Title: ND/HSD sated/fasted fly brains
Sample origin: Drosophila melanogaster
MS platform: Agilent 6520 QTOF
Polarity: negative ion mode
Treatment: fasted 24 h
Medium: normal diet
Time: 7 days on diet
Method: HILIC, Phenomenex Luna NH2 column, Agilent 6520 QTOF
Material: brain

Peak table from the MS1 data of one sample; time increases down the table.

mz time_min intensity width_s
272.881 26.11 8.9e2 23
378.989 26.11 7.7e2 18
374.855 26.13 1.3e3 54
551.816 26.13 7.5e2 13
270.929 26.14 8.2e2 12
59.015 26.14 6.9e2 20
612.786 26.16 1.5e3 40
477.843 26.16 1.1e3 6
197.040 26.16 8.0e2 24
197.036 26.18 7.8e2 9
275.880 26.18 7.6e2 26
1000.919 26.19 7.9e2 13
176.979 26.19 7.1e2 10
176.933 26.21 1.2e3 12
253.020 26.21 8.4e2 11
426.022 26.23 7.2e2 19
212.913 26.24 9.3e2 35
812.748 26.24 7.2e2 58
505.988 26.26 1.2e3 19
176.930 26.26 1.0e3 7
254.956 26.26 7.9e2 25
157.125 26.28 1.2e3 25
595.793 26.28 9.1e2 20
196.908 26.29 1.1e3 10
838.753 26.29 7.3e2 10
285.049 26.31 7.9e2 28
492.794 26.31 7.6e2 9
390.865 26.34 9.9e2 45
313.899 26.34 8.2e2 33
458.834 26.36 1.4e3 10
330.905 26.36 1.3e3 12
276.881 26.36 8.7e2 41
176.044 26.38 7.9e2 12
208.069 26.38 6.9e2 11
502.832 26.39 7.6e2 8
134.976 26.39 6.9e2 6
520.846 26.41 1.5e3 14
254.909 26.41 1.1e3 14
442.867 26.43 9.3e2 10
699.801 26.44 7.0e2 9
